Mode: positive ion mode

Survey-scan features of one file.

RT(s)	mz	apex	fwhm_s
185	197.996	3.2e1	3
185	130.964	6.6e1	3
186	116.068	1.4e1	5
186	112.960	1.2e1	7
186	112.013	1.1e1	6
187	111.019	3.3e1	32
187	229.157	5.8e1	8
187	145.930	1.6e1	5
187	114.075	1.2e1	4
188	157.999	1.2e1	6
188	128.953	6.3e1	6
188	157.083	1.9e1	3
188	112.018	1.2e1	5
189	141.959	5.5e1	59
191	186.957	3.9e1	15
193	420.146	4.5e1	2
193	115.966	1.5e1	8
194	484.049	2.4e1	4
195	111.985	1.9e1	9
196	363.125	1.8e1	4
196	145.930	1.6e1	4
198	114.971	2.2e1	8
199	171.989	1.7e1	5
200	128.951	5.8e1	16
200	186.962	4.2e1	9
200	100.509	1.2e1	12
200	158.006	1.1e1	9
201	112.018	1.1e1	4
201	113.964	6.9e1	82
203	158.000	1.4e1	4
203	241.880	1.1e1	5
203	111.983	1.9e1	5
205	110.017	1.4e1	3
206	112.014	2.0e1	5
207	145.932	1.9e1	10
207	303.146	1.4e1	3
207	147.045	2.6e1	5
209	114.973	2.0e1	8
210	262.110	1.6e1	2
210	111.020	3.4e1	4
211	112.959	1.6e1	7
211	112.015	1.3e1	2
211	128.952	6.0e1	20
212	111.979	1.8e1	6
213	159.966	1.4e1	8
213	117.090	5.2e1	2
213	236.098	4.5e1	3
213	163.099	3.3e1	3
213	233.978	1.8e1	4
214	457.118	2.9e1	6
214	145.931	1.7e1	6
215	111.017	3.7e1	7
215	112.013	1.4e1	3
215	117.932	1.1e1	6
216	158.004	1.1e1	8
216	634.061	6.3e1	3
216	603.131	6.1e1	3
216	1214.195	5.1e1	3
216	634.565	2.3e1	3
216	675.078	1.5e1	3
216	607.098	1.2e1	3
217	579.139	5.5e1	4
217	680.064	3.8e1	4
217	608.603	3.7e1	3
217	338.549	3.0e1	4
217	693.072	2.6e1	2
218	130.157	1.9e1	4
218	439.191	5.5e1	3
218	186.957	3.8e1	10
219	177.054	7.1e1	4
219	727.203	2.7e1	3
220	110.020	1.5e1	6
220	436.181	1.4e1	6
221	293.118	2.7e1	3
221	111.983	2.0e1	8
221	145.935	2.0e1	6
222	147.045	2.5e1	4
222	616.261	1.9e1	2
222	655.171	1.2e1	3
224	112.014	1.3e1	6
225	115.964	1.7e1	19
225	117.934	1.2e1	6
226	186.957	4.1e1	10
226	406.164	2.2e1	3
226	461.111	1.2e1	4
227	265.154	3.3e1	4
228	433.119	1.3e1	3
228	598.140	1.1e1	3
228	680.069	5.9e1	6
228	924.636	2.4e1	3
229	608.100	5.4e1	3
229	1214.218	3.9e1	7
229	683.058	1.5e1	5
229	154.994	1.4e1	4
230	676.082	1.6e1	5
230	112.016	1.4e1	4
230	727.203	5.4e1	4
230	111.019	3.7e1	14
231	339.057	1.8e1	4
231	169.974	1.2e1	4
